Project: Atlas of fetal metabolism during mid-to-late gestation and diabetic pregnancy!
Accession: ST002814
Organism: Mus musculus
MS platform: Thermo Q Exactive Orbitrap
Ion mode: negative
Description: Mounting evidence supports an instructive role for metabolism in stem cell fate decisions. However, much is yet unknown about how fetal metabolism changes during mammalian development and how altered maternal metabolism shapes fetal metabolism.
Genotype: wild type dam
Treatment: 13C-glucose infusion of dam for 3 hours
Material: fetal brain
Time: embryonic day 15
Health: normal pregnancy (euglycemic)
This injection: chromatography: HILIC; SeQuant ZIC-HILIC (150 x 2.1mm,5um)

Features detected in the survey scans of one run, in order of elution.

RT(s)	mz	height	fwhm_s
307	80.9725	9.4e4	13
307	433.1202	4.9e4	16
307	316.1146	3.7e4	19
307	448.1198	3.5e4	13
307	125.9891	2.8e4	16
307	338.0712	2.7e4	25
307	467.1156	2.5e4	16
307	368.0705	2.3e4	13
307	141.0651	1.8e4	19
307	264.0862	1.7e4	13
307	604.2081	1.6e4	19
307	204.0783	1.5e4	19
307	269.2470	1.4e4	66
310	199.0043	2.3e5	19
310	199.0455	2.0e5	25
310	259.1285	1.3e5	31
310	225.0324	1.0e5	31
310	373.0519	8.4e4	38
310	182.9709	8.1e4	251
310	199.0569	5.1e4	16
310	347.0164	4.8e4	25
310	437.1668	3.8e4	22
310	199.0600	3.5e4	28
310	78.9569	3.5e4	31
310	392.0766	2.5e4	13
310	224.0362	2.3e4	28
310	447.0889	2.3e4	19
310	459.1723	2.2e4	16
310	113.0590	1.6e4	76
310	636.1937	1.5e4	13
313	303.0097	2.3e5	28
313	325.0345	2.2e5	19
313	315.0010	2.1e5	25
313	136.0385	2.0e5	28
313	407.0660	1.7e5	22
313	265.0081	7.9e4	31
313	380.9866	6.9e4	34
313	503.0533	5.8e4	22
313	302.0134	5.6e4	31
313	450.9777	4.9e4	32
313	422.1412	4.6e4	28
313	406.0705	4.4e4	22
313	236.9918	4.4e4	31
313	154.0490	4.3e4	34
313	158.0271	3.2e4	35
313	357.0683	3.0e4	16
313	359.0738	2.6e4	28
313	379.9903	2.2e4	35
313	253.2157	2.1e4	136
313	168.0566	2.0e4	248
313	100.0208	1.3e4	25
316	317.0164	1.8e5	19
316	199.1113	1.5e5	31
316	621.1063	1.4e5	19
316	192.0316	1.0e5	50
316	477.0572	7.1e4	19
316	191.0075	5.9e4	32
316	293.1128	5.8e4	31
316	610.1666	5.8e4	25
316	632.1489	5.3e4	25
316	643.0880	4.3e4	22
316	437.0367	4.0e4	22
316	203.0290	3.8e4	19
316	184.9864	3.6e4	120
316	429.0478	3.4e4	25
316	373.0997	2.9e4	19
316	323.0189	2.9e4	19
316	121.0489	2.6e4	22
316	312.9853	2.6e4	19
316	94.9888	2.4e4	175
316	511.0391	2.0e4	13
316	80.0101	2.0e4	73
316	166.0209	1.9e4	117
316	502.0570	1.8e4	16
316	164.9533	1.8e4	146
316	269.2108	1.7e4	41
316	832.1922	1.6e4	12
316	441.0805	1.6e4	25
316	193.1062	1.5e4	63
316	169.0853	1.4e4	41
316	74.9921	1.3e4	35
316	250.1433	1.2e4	22
319	399.0494	1.3e5	19
319	182.9897	9.5e4	47
319	443.0440	6.9e4	25
319	198.9589	5.3e4	16
319	190.9468	3.8e4	22
319	398.0520	3.5e4	19
319	191.0302	3.4e4	38
319	629.0921	3.1e4	13
319	184.9506	2.6e4	73
319	254.9937	2.5e4	22
319	191.0540	2.2e4	38
319	324.9916	1.7e4	25
319	297.0130	1.7e4	19
319	228.2035	1.5e4	28
319	219.0755	1.4e4	13
319	243.1445	1.4e4	19
319	464.1510	1.4e4	19
319	122.0229	1.3e4	51
322	391.0305	1.6e5	19
322	298.9615	1.5e5	13
322	413.0443	6.3e4	19
322	232.9229	6.2e4	9
322	129.0335	6.1e4	38
322	388.0792	5.8e4	35
322	261.0047	4.9e4	22
322	261.0105	4.8e4	35
322	390.0345	4.1e4	16
322	414.1244	3.4e4	22
322	129.0009	3.4e4	66
322	217.0142	3.2e4	31
322	279.0968	3.0e4	32
322	110.0342	2.7e4	28
322	129.0132	2.6e4	16
322	411.0286	2.3e4	28
322	286.9898	2.0e4	25
322	239.0160	1.8e4	22
325	146.0804	1.6e5	28
325	199.0470	1.2e5	31
325	390.0778	1.0e5	35
325	191.0271	8.5e4	32
325	157.0236	8.0e4	32
325	420.1253	7.0e4	28
325	191.0879	6.9e4	19
325	363.1042	6.3e4	19
325	191.0252	6.3e4	41
325	198.9634	6.2e4	19
325	199.0501	5.2e4	31
325	184.9661	4.8e4	16
325	363.0712	4.5e4	32
325	379.0133	3.0e4	57
325	393.1148	2.9e4	22
325	442.1208	2.9e4	19
325	94.9812	2.8e4	19
325	305.0000	2.1e4	25
325	127.0383	1.7e4	70
325	514.0960	1.6e4	22
325	95.0036	1.3e4	16
329	173.0549	2.1e5	28
329	171.0645	1.3e5	35
329	199.0077	1.3e5	25
329	293.9956	1.2e5	51
329	190.9909	1.1e5	22
329	129.0025	5.9e4	22
329	190.9495	5.2e4	16
329	351.0691	4.5e4	19
329	129.0362	4.4e4	25
329	129.0124	3.9e4	25
329	214.0813	3.8e4	32
329	433.1915	3.7e4	25
329	166.0293	2.6e4	79
329	465.0862	2.6e4	16
329	150.0213	2.5e4	22
329	127.0746	2.4e4	79
329	326.9820	2.4e4	25
329	94.9694	2.2e4	32
329	159.0284	2.2e4	35
329	382.0605	2.0e4	57
329	369.0585	1.9e4	16
329	432.1045	1.7e4	32
329	248.0782	1.3e4	19
332	372.9686	2.3e5	48
332	152.9939	2.2e5	22
332	435.0867	1.1e5	25
332	187.0957	8.4e4	25
332	376.1163	7.5e4	25
332	371.9723	7.0e4	48
332	222.0965	5.4e4	41
332	116.0579	3.6e4	48
332	412.1072	3.4e4	32
332	116.1034	2.2e4	19
332	171.0395	2.2e4	89
332	343.0512	1.9e4	19
332	450.9457	1.8e4	29
332	223.0266	1.6e4	22
335	433.1202	4.5e4	22
335	364.9828	4.0e4	60
335	148.0611	4.0e4	19
335	213.0001	3.9e4	35
335	264.0586	2.4e4	22
335	327.0429	2.2e4	22
335	152.0335	2.1e4	136
338	151.0243	2.0e5	29
338	265.0428	5.5e4	26
338	171.0758	5.3e4	38
338	153.0286	5.2e4	19
338	302.1341	5.0e4	25
338	184.9662	4.7e4	79
338	207.0494	4.4e4	29
338	192.0863	3.4e4	22
338	454.1472	2.8e4	22
338	402.1050	2.7e4	32
338	455.0946	2.6e4	22
338	116.0655	2.4e4	19
338	317.0972	2.2e4	25
338	210.9848	2.0e4	29
338	310.1280	1.6e4	32
338	308.0973	1.3e4	16
341	233.0764	1.1e5	25
341	143.0444	5.3e4	29
341	391.5692	4.8e4	25
341	150.0403	4.3e4	25
341	342.0409	2.6e4	16
341	116.0554	2.5e4	19
341	298.9118	2.5e4	29
341	188.9377	2.3e4	22
341	208.0684	2.3e4	13
341	336.1183	1.9e4	16
341	290.0276	1.8e4	22
341	174.9530	1.8e4	25
341	306.0563	1.8e4	22
341	166.9556	1.7e4	29
341	371.0808	1.5e4	19
345	105.0176	2.1e5	26
345	784.1458	1.1e5	25
345	165.0750	6.8e4	26
345	206.0651	6.2e4	26
345	276.9301	3.0e4	48
345	215.0459	2.5e4	29
345	140.9763	1.8e4	29
345	400.0894	1.7e4	22
345	433.0715	1.7e4	19
345	108.0277	1.5e4	13
348	140.9845	1.8e5	82
348	149.0437	1.5e5	29
348	116.9267	9.4e4	19
348	194.9041	6.4e4	35
348	240.0531	5.7e4	32
348	296.0719	3.1e4	19
348	114.0488	2.8e4	25
348	360.1034	2.6e4	25
348	143.9138	2.6e4	44
348	254.0693	2.5e4	28
348	127.9972	1.9e4	22
348	134.9713	1.9e4	25
348	129.0366	1.9e4	25
348	288.0199	1.8e4	19
348	343.0614	1.7e4	28
348	220.9348	1.7e4	22
348	297.0445	1.6e4	13
348	127.0495	1.2e4	29
351	236.0033	1.0e5	35
351	114.0682	7.7e4	25
351	182.8964	6.4e4	28
351	114.0219	6.2e4	25
351	114.0581	4.7e4	25
351	218.0290	3.7e4	32
351	190.9470	3.5e4	16
351	177.0389	3.2e4	50
351	342.1321	2.9e4	22
351	205.0811	2.5e4	26
351	128.9790	2.3e4	32
351	112.0386	1.6e4	79
354	88.0387	2.3e5	22
354	212.0217	1.8e5	19
354	187.1070	1.2e5	25
354	365.0340	7.0e4	69
354	196.0269	6.9e4	32
354	305.0610	6.4e4	19
354	222.0425	6.1e4	25
354	145.0600	5.4e4	22
354	429.1488	4.8e4	41
354	305.0098	4.5e4	19
354	114.0179	3.2e4	38
354	235.9520	2.9e4	32
354	215.0910	2.8e4	50
354	138.0211	2.7e4	16
354	128.0084	2.3e4	13
354	323.0711	2.3e4	19
354	339.0918	2.1e4	13
354	172.0447	1.9e4	19
354	215.1022	1.8e4	22
354	201.0862	1.7e4	44
354	238.0293	1.6e4	16
354	243.0858	1.5e4	29
354	157.0600	1.5e4	32
357	170.9951	2.1e5	44
357	252.1074	1.4e5	22
357	166.0162	1.2e5	25
357	354.0811	9.3e4	25
357	117.0643	9.2e4	25
357	405.1022	7.6e4	16
357	473.1182	6.4e4	16
357	135.0438	6.2e4	19
357	277.0848	6.1e4	22
357	594.2070	5.8e4	16
357	312.1184	5.5e4	13
357	229.0465	5.0e4	25
357	481.1503	4.9e4	19
357	292.0457	4.1e4	25
357	218.0208	4.1e4	22
357	180.0898	4.1e4	19
357	216.0859	4.0e4	41
357	154.9455	4.0e4	47
357	390.9792	3.9e4	44
357	336.8967	3.9e4	28
357	392.0567	3.2e4	13
357	115.0513	3.2e4	22
357	317.1097	3.0e4	16
357	173.9559	2.8e4	60
357	118.0676	2.8e4	25
357	347.0236	2.7e4	44
357	371.1075	2.6e4	19
357	253.0299	2.6e4	35
357	406.9000	2.5e4	28
357	179.0334	2.2e4	25
357	306.0822	2.2e4	22
357	313.0026	2.1e4	29
357	175.0600	2.0e4	50
357	602.2387	1.9e4	13
357	227.0910	1.8e4	60
357	288.0710	1.6e4	13
357	258.0135	1.6e4	16
357	411.0873	1.6e4	25
357	363.0191	1.6e4	13
357	156.1012	1.5e4	79
357	185.0437	1.4e4	25
360	372.0915	1.8e5	19
360	334.9895	1.6e5	22
360	239.0021	1.4e5	38
360	316.9790	9.7e4	16
360	242.0395	7.8e4	22
360	399.0943	6.9e4	16
360	413.1340	6.4e4	22
360	333.9934	4.9e4	16
360	361.1386	4.8e4	13
360	351.0721	4.3e4	16
360	238.0056	4.1e4	19
360	163.0382	3.2e4	25
360	184.9510	3.0e4	104
360	333.0104	2.8e4	16
360	223.0709	2.7e4	22
360	315.9827	2.6e4	22
360	217.1177	2.6e4	19
360	378.1020	2.5e4	22
360	114.0710	2.4e4	22
360	114.0388	2.2e4	28
360	191.0447	2.2e4	38
360	174.0756	2.1e4	47
360	232.0923	2.0e4	28
360	329.1225	1.9e4	47
360	114.0624	1.5e4	16
360	216.0133	1.5e4	60
360	241.0926	1.5e4	13
364	295.0825	2.1e5	25
364	211.0377	1.4e5	22
364	132.0284	1.2e5	28
364	308.9934	9.9e4	44
364	159.0757	9.6e4	22
364	252.0644	8.2e4	25
364	135.0221	7.4e4	35
364	135.0693	6.5e4	35
364	114.0863	6.3e4	22
364	183.0275	5.6e4	41
364	167.0113	5.6e4	19
364	369.0966	4.0e4	16
364	338.0021	3.3e4	16
364	180.0928	2.9e4	19
364	348.0849	2.7e4	22
364	190.0701	2.7e4	22
364	180.0732	2.7e4	16
364	290.0866	2.6e4	19
364	156.0761	2.1e4	16
364	185.0259	2.1e4	25
364	377.1541	1.9e4	29
364	324.0553	1.8e4	25
364	86.0230	1.8e4	60
367	220.0809	1.1e5	22
367	273.0272	6.4e4	19
367	294.0863	5.1e4	25
367	135.0324	4.4e4	16
367	331.0686	4.0e4	25
367	238.0489	3.5e4	31
367	282.0828	3.5e4	25
367	330.0652	3.0e4	25
367	159.0393	2.8e4	19
367	552.2559	2.5e4	12
367	94.9687	2.2e4	273
367	162.0389	2.2e4	41
370	341.1697	2.0e5	19
370	236.0760	1.4e5	19
370	339.1902	5.2e4	16
370	356.0636	5.1e4	15
370	90.9696	5.0e4	158
370	363.1519	4.9e4	19
370	175.0708	4.0e4	22
370	141.0651	3.9e4	25
370	160.0597	3.8e4	25
370	361.1235	3.2e4	38
370	182.9757	2.4e4	130
370	191.0369	2.2e4	63
370	175.0231	2.1e4	22
370	361.1727	2.0e4	16
370	207.0325	2.0e4	25
370	338.0529	2.0e4	13
370	286.9986	2.0e4	16
370	209.0649	2.0e4	13
370	154.0604	1.8e4	57
370	261.1482	1.4e4	28
